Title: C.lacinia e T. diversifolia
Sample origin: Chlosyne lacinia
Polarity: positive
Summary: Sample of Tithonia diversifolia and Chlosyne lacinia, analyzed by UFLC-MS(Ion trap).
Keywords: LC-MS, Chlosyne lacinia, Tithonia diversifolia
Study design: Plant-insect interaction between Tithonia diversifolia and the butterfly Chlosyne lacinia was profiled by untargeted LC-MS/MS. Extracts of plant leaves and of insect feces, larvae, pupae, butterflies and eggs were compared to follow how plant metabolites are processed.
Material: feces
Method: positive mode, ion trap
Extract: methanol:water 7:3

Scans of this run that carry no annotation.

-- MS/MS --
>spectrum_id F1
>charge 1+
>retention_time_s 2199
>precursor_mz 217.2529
          mz    Intensity
=========================
      81.238         1.00
     149.210         0.45
     174.991         0.34

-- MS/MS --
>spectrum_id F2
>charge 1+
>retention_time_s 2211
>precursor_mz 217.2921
          mz    Intensity
=========================
      81.102         0.94
     108.135         0.03
     129.023         0.28
     159.085         1.00
     172.048         0.08

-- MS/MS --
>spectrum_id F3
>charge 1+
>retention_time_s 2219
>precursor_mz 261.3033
          mz    Intensity
=========================
     204.273         1.00
     243.301         0.10

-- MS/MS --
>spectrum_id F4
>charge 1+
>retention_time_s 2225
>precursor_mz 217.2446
          mz    Intensity
=========================
      81.205         0.10
     198.148         1.00

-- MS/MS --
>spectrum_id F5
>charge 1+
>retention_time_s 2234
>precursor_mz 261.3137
          mz    Intensity
=========================
     200.960         0.25
     217.112         0.04
     219.211         1.00

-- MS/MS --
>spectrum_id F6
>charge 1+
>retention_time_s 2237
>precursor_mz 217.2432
          mz    Intensity
=========================
      81.172         0.08
     175.929         1.00

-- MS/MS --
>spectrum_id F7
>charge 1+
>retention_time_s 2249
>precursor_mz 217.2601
          mz    Intensity
=========================
     145.335         1.00
     198.210         0.43

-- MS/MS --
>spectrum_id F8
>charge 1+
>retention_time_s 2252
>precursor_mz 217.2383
          mz    Intensity
=========================
     158.948         1.00

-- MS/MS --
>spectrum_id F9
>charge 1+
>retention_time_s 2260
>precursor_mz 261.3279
          mz    Intensity
=========================
     176.086         0.74
     243.180         1.00

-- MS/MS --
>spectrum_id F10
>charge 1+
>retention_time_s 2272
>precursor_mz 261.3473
          mz    Intensity
=========================
     217.147         0.26
     220.023         1.00
     243.268         0.05

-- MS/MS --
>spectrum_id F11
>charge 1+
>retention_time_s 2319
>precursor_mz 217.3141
          mz    Intensity
=========================
      81.198         1.00

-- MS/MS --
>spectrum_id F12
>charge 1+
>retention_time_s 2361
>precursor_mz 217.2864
          mz    Intensity
=========================
      63.302         1.00

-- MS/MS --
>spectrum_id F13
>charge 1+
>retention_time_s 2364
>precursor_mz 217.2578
          mz    Intensity
=========================
     159.055         1.00

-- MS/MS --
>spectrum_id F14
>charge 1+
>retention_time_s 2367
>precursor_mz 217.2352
          mz    Intensity
=========================
      81.134         1.00
     199.135         0.08

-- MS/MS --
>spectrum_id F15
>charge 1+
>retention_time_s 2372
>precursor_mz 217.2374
          mz    Intensity
=========================
     159.023         1.00
     173.084         0.30

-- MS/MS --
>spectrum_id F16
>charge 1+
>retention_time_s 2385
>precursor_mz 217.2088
          mz    Intensity
=========================
      81.148         1.00

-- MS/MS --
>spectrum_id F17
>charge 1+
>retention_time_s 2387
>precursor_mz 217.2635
          mz    Intensity
=========================
      81.116         1.00

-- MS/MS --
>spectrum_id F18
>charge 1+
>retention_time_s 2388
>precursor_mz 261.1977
          mz    Intensity
=========================
     108.023         1.00

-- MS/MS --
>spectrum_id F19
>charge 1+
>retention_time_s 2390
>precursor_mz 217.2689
          mz    Intensity
=========================
      81.012         1.00

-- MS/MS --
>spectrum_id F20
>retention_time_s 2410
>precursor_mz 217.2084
          mz    Intensity
=========================
     174.961         1.00

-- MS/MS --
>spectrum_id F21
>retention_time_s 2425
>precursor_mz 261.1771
          mz    Intensity
=========================
     174.237         0.24
     213.991         1.00

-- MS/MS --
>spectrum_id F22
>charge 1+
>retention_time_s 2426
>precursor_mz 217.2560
          mz    Intensity
=========================
      63.210         1.00

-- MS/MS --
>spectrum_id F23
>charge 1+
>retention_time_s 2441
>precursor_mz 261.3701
          mz    Intensity
=========================
     243.180         1.00

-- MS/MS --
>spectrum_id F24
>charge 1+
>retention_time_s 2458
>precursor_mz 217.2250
          mz    Intensity
=========================
     119.211         1.00

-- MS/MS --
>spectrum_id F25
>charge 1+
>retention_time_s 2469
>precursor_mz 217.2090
          mz    Intensity
=========================
     171.085         0.66
     175.117         1.00

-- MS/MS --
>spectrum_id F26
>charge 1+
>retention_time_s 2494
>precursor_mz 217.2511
          mz    Intensity
=========================
     198.211         1.00

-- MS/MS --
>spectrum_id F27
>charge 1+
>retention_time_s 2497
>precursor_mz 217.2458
          mz    Intensity
=========================
     176.086         1.00

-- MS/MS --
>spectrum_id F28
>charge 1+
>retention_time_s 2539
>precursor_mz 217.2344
          mz    Intensity
=========================
     193.052         1.00

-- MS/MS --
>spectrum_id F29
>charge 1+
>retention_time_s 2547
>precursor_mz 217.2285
          mz    Intensity
=========================
     120.174         1.00

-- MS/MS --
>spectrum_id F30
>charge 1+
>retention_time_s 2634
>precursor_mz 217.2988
          mz    Intensity
=========================
      81.203         0.41
     172.211         1.00

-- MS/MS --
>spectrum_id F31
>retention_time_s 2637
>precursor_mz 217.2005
          mz    Intensity
=========================
     157.179         1.00

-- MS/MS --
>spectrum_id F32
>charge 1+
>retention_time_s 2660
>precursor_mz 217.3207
          mz    Intensity
=========================
      81.180         1.00

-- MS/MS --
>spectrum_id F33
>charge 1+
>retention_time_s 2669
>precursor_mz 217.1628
          mz    Intensity
=========================
     174.992         1.00

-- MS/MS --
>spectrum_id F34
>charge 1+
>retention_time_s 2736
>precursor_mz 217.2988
          mz    Intensity
=========================
     161.241         1.00

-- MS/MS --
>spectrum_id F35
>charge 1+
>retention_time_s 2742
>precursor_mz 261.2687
          mz    Intensity
=========================
     152.398         1.00

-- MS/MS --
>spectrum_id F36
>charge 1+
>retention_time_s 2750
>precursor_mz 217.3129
          mz    Intensity
=========================
      81.086         1.00

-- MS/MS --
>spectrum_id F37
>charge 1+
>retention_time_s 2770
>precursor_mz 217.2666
          mz    Intensity
=========================
     175.148         1.00

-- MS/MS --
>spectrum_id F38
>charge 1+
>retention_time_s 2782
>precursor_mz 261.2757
          mz    Intensity
=========================
     217.084         0.16
     233.055         1.00

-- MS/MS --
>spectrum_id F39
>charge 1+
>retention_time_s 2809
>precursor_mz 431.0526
          mz    Intensity
=========================
     158.988         0.11
     227.027         0.90
     294.965         0.11
     362.993         1.00

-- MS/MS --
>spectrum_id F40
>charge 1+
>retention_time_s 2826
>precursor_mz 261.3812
          mz    Intensity
=========================
     175.116         0.36
     243.211         1.00

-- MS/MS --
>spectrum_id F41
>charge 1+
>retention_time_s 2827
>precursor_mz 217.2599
          mz    Intensity
=========================
      81.183         1.00
     159.142         0.13
     174.992         0.68
     176.145         0.17

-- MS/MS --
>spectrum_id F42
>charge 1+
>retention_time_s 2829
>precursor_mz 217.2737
          mz    Intensity
=========================
      81.179         1.00
      91.210         0.56
     123.272         0.42
     151.961         0.45
     158.991         0.43

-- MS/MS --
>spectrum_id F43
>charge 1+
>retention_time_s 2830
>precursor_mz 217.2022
          mz    Intensity
=========================
      81.090         1.00
      91.129         0.27
     149.085         0.21
     175.997         0.51

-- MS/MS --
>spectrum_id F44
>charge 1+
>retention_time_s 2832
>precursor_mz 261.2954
          mz    Intensity
=========================
     108.147         0.23
     200.896         0.23
     216.117         1.00
     243.085         0.22

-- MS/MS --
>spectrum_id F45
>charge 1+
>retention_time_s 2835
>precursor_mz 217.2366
          mz    Intensity
=========================
     171.211         0.24
     174.959         0.22
     175.917         1.00
     198.148         0.23
     199.117         0.63

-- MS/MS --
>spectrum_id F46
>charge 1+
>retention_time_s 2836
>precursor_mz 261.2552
          mz    Intensity
=========================
     143.023         0.25
     173.210         0.19
     175.048         0.03
     201.085         0.33
     215.172         1.00
     220.955         0.08

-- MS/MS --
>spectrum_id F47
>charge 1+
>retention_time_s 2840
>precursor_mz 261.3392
          mz    Intensity
=========================
     132.023         0.24
     155.176         0.12
     176.179         0.21
     203.148         0.42
     215.179         0.46
     219.992         1.00
     220.930         0.24
     233.117         0.94
     238.023         0.39

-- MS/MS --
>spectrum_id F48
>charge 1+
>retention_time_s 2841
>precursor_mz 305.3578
          mz    Intensity
=========================
      91.034         0.27
     180.898         0.59
     236.958         0.58
     245.087         0.78
     246.961         0.73
     264.042         0.83
     267.836         0.63
     268.930         1.00
     281.742         0.36
     281.964         0.73

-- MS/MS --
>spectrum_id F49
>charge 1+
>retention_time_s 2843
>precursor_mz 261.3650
          mz    Intensity
=========================
     108.044         1.00
     175.991         0.12
     203.024         0.33
     215.180         0.93
     220.085         0.27
     243.151         0.99

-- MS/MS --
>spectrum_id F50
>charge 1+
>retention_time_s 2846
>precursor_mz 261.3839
          mz    Intensity
=========================
     156.179         0.57
     173.147         0.11
     176.022         0.19
     187.179         0.29
     197.117         0.56
     215.186         0.67
     218.958         0.11
     225.117         0.51
     233.188         0.50
     243.150         1.00

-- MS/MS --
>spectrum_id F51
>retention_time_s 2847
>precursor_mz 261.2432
          mz    Intensity
=========================
     162.174         0.05
     176.051         0.13
     189.178         0.10
     194.114         0.07
     197.148         0.34
     215.047         0.81
     223.978         0.12
     225.179         0.54
     243.193         1.00
     244.273         0.42
     255.991         0.23

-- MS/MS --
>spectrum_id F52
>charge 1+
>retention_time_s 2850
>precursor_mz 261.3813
          mz    Intensity
=========================
     108.074         0.36
     165.023         0.12
     171.148         0.08
     205.110         0.01
     225.992         0.03
     238.012         0.25
     243.155         1.00

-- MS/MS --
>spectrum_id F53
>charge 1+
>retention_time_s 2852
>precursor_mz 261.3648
          mz    Intensity
=========================
     113.148         0.18
     157.085         0.15
     165.117         0.27
     169.180         0.27
     197.117         0.50
     200.180         0.62
     215.273         0.49
     217.054         0.18
     220.070         0.65
     222.961         0.37
     237.961         0.59
     242.024         0.18
     243.213         1.00
     249.992         0.78

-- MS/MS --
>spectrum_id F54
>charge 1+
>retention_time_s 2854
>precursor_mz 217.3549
          mz    Intensity
=========================
     172.086         0.29
     174.992         0.41
     175.214         0.83
     176.038         1.00
     177.055         0.61
     194.023         0.19

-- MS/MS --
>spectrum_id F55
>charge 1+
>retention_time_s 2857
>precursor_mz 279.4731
          mz    Intensity
=========================
     141.086         0.07
     149.135         0.36
     163.148         0.03
     194.046         0.20
     201.101         0.34
     203.992         0.03
     205.171         0.11
     219.099         1.00
     233.899         0.08
     238.086         0.05
     240.835         0.03
     275.213         0.05

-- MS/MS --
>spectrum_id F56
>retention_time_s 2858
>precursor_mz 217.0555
          mz    Intensity
=========================
     152.055         0.03
     175.048         1.00
     176.053         0.12
     193.070         0.03
     194.771         0.01

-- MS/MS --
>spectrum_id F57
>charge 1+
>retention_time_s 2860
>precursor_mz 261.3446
          mz    Intensity
=========================
     197.117         0.23
     200.925         1.00
     201.095         0.30
     203.055         0.17
     205.929         0.17
     215.106         0.53
     215.267         0.18
     240.087         0.52
     243.179         0.61

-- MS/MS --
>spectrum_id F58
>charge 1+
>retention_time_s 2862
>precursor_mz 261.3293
          mz    Intensity
=========================
     167.148         0.33
     175.105         0.02
     201.163         0.20
     203.148         0.31
     206.055         0.26
     220.017         1.00
     243.181         0.25

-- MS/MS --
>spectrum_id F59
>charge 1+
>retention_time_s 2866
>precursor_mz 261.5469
          mz    Intensity
=========================
     143.117         0.32
     158.180         0.53
     173.148         0.11
     197.179         0.14
     201.070         0.48
     201.209         0.08
     205.180         0.50
     214.895         0.05
     215.267         0.16
     216.149         0.15
     220.151         1.00
     237.992         0.23
     243.213         0.45

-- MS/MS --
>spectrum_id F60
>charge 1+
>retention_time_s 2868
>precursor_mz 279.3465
          mz    Intensity
=========================
      81.116         0.02
     129.117         0.04
     149.176         0.12
     173.108         0.03
     201.060         0.12
     201.225         0.02
     205.005         0.06
     205.209         0.05
     219.136         1.00
     223.117         0.02
     237.241         0.02
     255.934         0.04
     269.773         0.01
